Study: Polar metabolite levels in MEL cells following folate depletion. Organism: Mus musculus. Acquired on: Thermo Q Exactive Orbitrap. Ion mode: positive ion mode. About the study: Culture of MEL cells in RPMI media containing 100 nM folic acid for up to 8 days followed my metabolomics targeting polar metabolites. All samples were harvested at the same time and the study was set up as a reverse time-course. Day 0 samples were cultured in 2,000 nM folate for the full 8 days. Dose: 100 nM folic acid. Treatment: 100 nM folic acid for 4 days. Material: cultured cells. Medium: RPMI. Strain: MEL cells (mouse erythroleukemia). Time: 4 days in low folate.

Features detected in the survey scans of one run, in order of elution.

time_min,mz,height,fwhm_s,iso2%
19.51,674.747,1.1e5,9,-
19.51,648.820,1.1e5,10,-
19.51,714.767,9.7e4,10,-
19.51,146.980,7.8e4,29,-
19.51,96.957,5.9e4,12,-
19.51,200.165,5.5e4,17,-
19.51,396.874,3.1e5,10,-
19.53,462.820,6.0e5,10,-
19.53,418.856,5.3e5,9,6
19.53,440.838,3.7e5,9,-
19.53,542.857,3.2e5,10,-
19.53,568.784,3.0e5,12,-
19.53,502.812,2.7e5,10,-
19.53,480.856,2.6e5,10,5
19.53,502.838,2.3e5,10,-
19.53,564.838,1.9e5,10,-
19.53,546.803,1.8e5,7,-
19.53,586.821,1.7e5,10,-
19.53,630.784,1.5e5,10,-
19.53,374.892,1.2e5,10,-
19.53,608.776,1.0e5,9,-
19.53,358.853,9.8e4,7,-
19.53,732.802,8.4e4,9,-
19.53,252.896,6.9e4,10,-
19.53,394.853,6.2e4,9,-
19.53,754.782,5.9e4,7,-
19.55,268.902,3.7e5,10,-
19.55,228.909,2.2e5,12,-
19.55,584.758,1.4e5,9,-
19.55,175.119,6.4e4,10,-
19.55,624.749,6.2e4,6,-
19.55,686.775,5.6e4,6,-
19.56,336.871,8.0e4,11,-
19.58,312.892,7.2e5,10,6
19.58,152.047,5.4e5,58,-
19.58,412.822,4.6e5,7,18
19.58,478.794,3.8e5,6,-
19.58,224.912,3.2e5,12,-
19.58,518.787,1.6e5,7,-
19.58,222.917,1.3e5,13,-
19.58,518.812,1.2e5,8,-
19.58,540.794,1.1e5,7,-
19.58,602.794,1.1e5,7,-
19.58,500.869,1.1e5,9,-
19.58,580.812,9.9e4,7,-
19.58,624.775,8.4e4,7,-
19.58,690.721,8.3e4,6,-
19.58,646.758,8.3e4,6,-
19.58,186.196,7.9e4,27,-
19.58,664.795,7.9e4,7,-
19.58,244.191,6.8e4,22,-
19.58,562.776,6.7e4,6,-
19.58,328.881,6.6e4,9,-
19.58,87.092,6.6e4,22,-
19.58,480.792,6.4e4,6,-
19.58,218.949,6.3e4,10,-
19.60,372.829,7.4e5,8,14
19.60,434.830,2.4e5,8,-
19.60,456.812,2.0e5,7,-
19.60,558.830,1.8e5,10,-
19.60,496.830,1.5e5,8,-
19.60,534.786,1.2e5,6,-
19.60,600.732,1.1e5,7,-
19.60,534.761,8.7e4,6,-
19.60,390.866,7.3e4,9,-
19.60,196.938,6.8e4,12,-
19.60,680.767,6.4e4,6,-
19.60,284.867,6.2e4,10,-
19.61,412.848,2.0e5,8,-
19.61,472.786,1.3e5,7,-
19.61,290.910,9.5e4,13,-
19.61,267.869,7.8e4,9,-
19.63,350.848,7.0e5,8,15
19.63,268.863,5.1e5,9,-
19.63,428.796,3.0e5,7,23
19.63,494.768,2.1e5,7,-
19.63,574.804,2.0e5,9,-
19.63,284.876,1.6e5,9,-
19.63,596.787,1.1e5,6,-
19.63,218.896,1.0e5,12,-
19.63,634.741,8.7e4,7,-
19.63,550.734,7.4e4,6,-
19.63,616.705,6.9e4,6,-
19.63,122.945,6.9e4,17,-
19.63,97.991,6.6e4,22,-
19.63,576.803,6.6e4,7,-
19.63,304.862,6.5e4,9,-
19.63,202.918,6.3e4,7,-
19.63,430.820,6.2e4,9,-
19.63,718.724,5.7e4,6,-
19.63,450.804,2.2e5,7,-
19.65,366.821,6.5e5,9,21
19.65,328.866,5.3e5,9,16
19.65,388.803,5.2e5,8,23
19.65,96.928,5.1e5,4,-
19.65,80.954,2.8e5,19,-
19.65,324.830,2.8e5,9,-
19.65,428.822,2.7e5,8,-
19.65,444.770,2.3e5,7,-
19.65,510.742,2.1e5,6,-
19.65,512.804,1.9e5,7,-
19.65,156.945,1.8e5,13,-
19.65,612.760,1.2e5,10,-
19.65,144.934,1.2e5,6,-
19.65,178.903,1.2e5,16,-
19.65,550.760,1.0e5,7,-
19.65,696.741,9.9e4,7,-
19.65,240.886,7.7e4,10,-
19.65,650.715,7.6e4,9,-
19.65,144.138,7.6e4,22,-
19.65,168.138,7.0e4,17,-
19.65,119.040,6.8e4,16,-
19.65,490.822,5.8e4,10,-
19.65,512.740,5.7e4,7,-
19.66,446.768,6.7e4,8,-
19.67,244.883,2.6e5,12,-
19.67,160.894,2.1e5,9,-
19.67,488.760,1.3e5,7,-
19.67,234.870,9.1e4,12,-
19.67,750.671,7.4e4,6,-
19.67,182.925,6.1e4,14,-
19.70,344.839,6.7e5,12,20
19.70,404.777,4.9e5,9,28
19.70,590.779,3.0e5,10,-
19.70,384.793,2.7e5,14,-
19.70,466.778,2.3e5,9,-
19.70,460.745,2.1e5,9,-
19.70,528.779,1.9e5,9,-
19.70,238.891,1.8e5,19,-
19.70,504.734,1.8e5,9,-
19.70,526.716,1.8e5,8,-
19.70,628.734,1.5e5,12,-
19.70,766.645,1.3e5,9,-
19.70,566.733,1.3e5,10,-
19.70,728.690,1.2e5,6,-
19.70,406.840,1.1e5,10,-
19.70,592.777,8.8e4,10,-
19.70,604.690,8.3e4,7,-
19.70,544.688,8.0e4,8,-
19.70,468.776,7.7e4,7,-
19.70,217.871,7.6e4,20,-
19.70,462.742,7.5e4,6,-
19.70,286.835,7.2e4,10,-
19.70,630.732,7.1e4,7,-
19.70,198.923,6.8e4,20,-
19.70,300.850,6.5e4,9,-
19.70,506.733,6.4e4,7,-
19.70,184.073,6.4e4,19,-
19.70,530.776,5.6e4,9,-
19.70,444.796,4.5e5,13,28
19.70,542.690,1.9e5,7,-
19.70,484.750,1.3e5,9,-
19.72,606.753,4.0e5,14,-
19.72,544.752,3.0e5,13,-
19.72,422.749,1.5e5,13,-
19.72,646.706,1.3e5,13,-
19.72,220.864,9.5e4,20,-
19.72,666.690,8.5e4,9,-
19.72,584.706,7.8e4,13,-
19.75,744.664,1.7e5,17,-
19.75,164.898,1.6e5,16,-
19.75,608.751,1.5e5,12,-
19.75,324.855,1.5e5,17,-
19.75,320.836,1.1e5,20,-
19.75,506.796,1.0e5,13,-
19.75,522.706,8.7e4,13,-
19.75,476.718,1.4e5,13,-
19.75,478.716,8.1e4,7,-
19.77,400.767,5.0e5,17,-
19.77,420.751,4.6e5,13,-
19.77,176.867,4.4e5,9,-
19.77,482.752,3.4e5,13,-
19.77,536.683,2.8e5,19,-
19.77,644.708,2.3e5,17,-
19.77,558.663,1.8e5,16,-
19.77,582.708,1.8e5,16,-
19.77,782.619,1.5e5,16,-
19.77,176.863,1.5e5,20,-
19.77,332.162,1.1e5,29,-
19.77,620.664,1.1e5,10,-
19.77,546.750,1.1e5,15,-
19.77,784.618,9.5e4,12,-
19.77,156.042,9.5e4,57,-
19.77,252.048,6.6e4,7,-
19.77,674.591,6.2e4,10,-
19.77,684.661,6.1e4,10,-
19.78,322.857,5.2e5,20,-
19.78,302.809,1.7e5,17,-
19.78,358.775,7.0e4,20,-
19.80,422.814,2.7e5,17,32
19.80,562.724,2.6e5,20,-
19.80,520.709,1.9e5,13,-
19.80,682.663,1.5e5,13,-
19.80,844.618,9.1e4,10,-
19.80,560.661,8.3e4,10,-
19.80,720.618,8.2e4,12,-
19.80,746.662,8.0e4,13,-
19.80,402.766,7.4e4,17,-
19.80,882.574,7.2e4,9,-
19.80,316.815,6.7e4,13,-
19.80,561.726,6.3e4,10,-
19.80,630.680,5.7e4,7,-
19.80,517.702,5.7e4,16,-
19.80,652.693,5.6e4,7,-
19.80,462.768,3.5e5,20,-
19.80,524.769,1.1e5,20,-
19.82,660.682,5.9e5,19,47
19.82,436.725,5.1e5,19,-
19.82,498.726,4.7e5,21,-
19.82,176.883,3.5e5,16,-
19.82,522.770,3.3e5,19,-
19.82,598.682,2.7e5,20,-
19.82,798.594,2.3e5,19,-
19.82,762.636,2.0e5,17,-
19.82,698.637,1.8e5,22,75
19.82,600.680,1.5e5,22,-
19.82,836.548,8.5e4,20,-
19.82,638.669,6.8e4,20,-
19.82,764.635,6.0e4,7,-
19.82,641.702,6.0e4,14,-
19.82,802.590,5.8e4,9,-
19.82,492.692,1.8e5,19,-
19.84,560.726,6.8e5,17,-
19.84,176.867,5.3e5,20,-
19.84,760.637,3.1e5,16,-
19.84,238.875,2.5e5,25,-
19.84,574.637,2.2e5,19,-
19.84,538.681,1.4e5,17,-
19.84,800.592,1.4e5,19,-
19.84,736.594,1.3e5,16,-
19.84,176.812,1.3e5,10,-
19.84,494.690,1.1e5,16,-
19.84,178.865,1.1e5,17,-
19.84,654.609,9.8e4,17,-
19.84,638.635,9.3e4,14,-
19.84,862.591,8.1e4,19,-
19.84,822.637,7.5e4,12,-
19.84,738.590,7.5e4,20,-
19.84,626.722,7.4e4,16,-
19.84,710.658,7.3e4,10,-
19.84,637.668,7.2e4,14,-
19.84,579.703,7.2e4,13,-
19.84,838.545,7.1e4,6,-
19.84,464.766,6.9e4,15,-
19.84,569.712,6.7e4,10,-
19.84,479.746,6.6e4,10,-
19.84,506.712,6.2e4,16,-
19.84,507.712,5.7e4,12,-
19.84,399.773,5.7e4,14,-
19.84,174.917,5.5e4,31,-
19.87,176.869,5.6e5,10,-
19.87,438.723,2.5e5,17,-
19.87,616.653,2.2e5,19,-
19.87,500.724,2.0e5,18,-
19.87,179.877,1.7e5,23,-
19.87,280.827,1.7e5,23,-
19.87,722.682,1.2e5,14,-
19.87,596.677,1.1e5,12,-
19.87,98.926,1.1e5,25,-
19.87,160.908,1.1e5,7,-
19.87,677.656,1.1e5,19,-
19.87,576.635,9.7e4,20,-
19.87,277.094,9.2e4,35,-
19.87,687.646,7.0e4,13,-
19.87,854.521,6.9e4,16,-
19.87,537.713,6.8e4,12,-
19.87,439.791,6.7e4,17,-
19.87,548.703,6.1e4,2,-
19.87,538.712,5.9e4,14,-
19.87,461.773,5.5e4,16,-
19.89,678.654,4.3e5,19,36
19.89,318.783,3.3e5,20,-
19.89,198.899,2.9e5,36,-
19.89,236.838,2.2e5,20,-
19.89,454.697,2.1e5,20,-
19.89,233.845,9.1e4,22,-
19.89,664.679,7.5e4,14,-
19.89,290.832,7.0e4,26,-
19.89,91.743,6.6e4,7,-
19.89,228.886,5.5e4,10,-
19.90,374.749,1.2e5,19,-
19.92,676.655,7.8e5,19,-
19.92,113.107,6.1e5,26,-
19.92,514.700,5.7e5,17,53
19.92,452.699,4.3e5,17,-
19.92,614.655,3.6e5,19,-
19.92,776.612,3.5e5,19,-
19.92,738.656,2.6e5,17,-
19.92,336.810,2.5e5,26,-
19.92,250.843,2.1e5,29,-
19.92,418.740,1.6e5,16,-
19.92,636.637,1.6e5,19,-
19.92,716.610,1.6e5,17,-
19.92,876.568,1.5e5,17,-
19.92,740.655,1.5e5,17,-
19.92,878.567,1.3e5,17,-
19.92,580.698,1.1e5,20,-
19.92,429.240,1.1e5,27,-
19.92,860.593,1.1e5,19,-
19.92,898.550,1.1e5,20,-
19.92,838.612,1.0e5,19,-
19.92,518.697,9.9e4,7,-
19.92,342.827,9.6e4,10,-
19.92,754.565,9.5e4,17,-
19.92,668.668,8.7e4,14,-
19.92,510.663,8.2e4,18,-
19.92,619.689,7.5e4,13,-
19.92,240.874,7.1e4,22,-
19.92,525.690,6.8e4,10,-
19.92,500.702,6.2e4,21,-
19.92,618.652,6.0e4,14,-
19.92,538.744,6.2e5,18,49
19.94,372.751,5.7e5,20,-
19.94,440.786,3.8e5,20,-
19.94,778.610,2.7e5,16,-
19.94,714.612,2.5e5,19,-
19.94,552.656,2.4e5,20,-
19.94,380.783,2.2e5,19,-
19.94,642.697,1.7e5,19,-
19.94,814.568,1.6e5,20,-
19.94,554.653,1.6e5,19,-
19.94,652.611,1.6e5,19,-
19.94,816.566,1.6e5,17,-
19.94,590.611,1.5e5,17,-
19.94,508.665,1.3e5,18,-
19.94,332.789,1.2e5,26,-
19.94,752.567,1.1e5,19,-
19.94,592.609,1.1e5,17,-
19.94,618.691,1.0e5,10,-
19.94,914.524,9.7e4,17,-
19.94,852.523,8.4e4,13,-
19.94,900.548,8.1e4,16,-
19.94,588.689,8.1e4,16,-
19.94,916.522,8.0e4,10,-
19.94,840.610,7.9e4,16,-
19.94,587.690,7.3e4,14,-
19.94,546.699,6.2e4,9,-
19.94,542.741,6.0e4,17,-
19.94,442.785,5.5e4,17,-
19.94,480.740,1.2e5,20,-
19.94,418.756,1.2e5,25,-
19.96,250.051,6.2e5,49,-
19.96,178.879,3.8e5,25,-
19.96,194.877,2.7e5,38,-
19.96,140.917,1.9e5,30,-
19.96,232.040,1.0e5,47,-
19.96,94.933,1.0e5,9,-
19.96,280.844,8.3e4,28,-
19.96,456.695,6.6e4,11,-
19.96,769.621,6.4e4,6,-
19.96,176.892,5.6e4,15,-
19.99,178.867,9.0e4,9,-
19.99,646.654,8.4e4,13,-
19.99,210.875,6.2e4,19,-
20.01,780.610,1.0e5,20,-
20.01,216.909,6.6e4,21,-
20.01,777.612,6.1e4,13,-
20.01,372.777,6.0e4,22,-
20.04,254.865,3.4e5,29,-
20.04,160.897,1.4e5,7,-
20.06,256.863,7.2e4,29,-
20.08,176.886,1.0e5,19,-
20.11,176.884,2.4e5,13,-
20.11,152.920,8.1e4,44,-
20.13,172.919,2.8e5,38,-
20.16,243.980,1.3e5,51,-
20.18,198.923,6.1e4,29,-
20.26,139.123,7.7e5,28,-
20.54,322.832,6.9e4,19,-
20.61,266.865,1.4e5,24,-
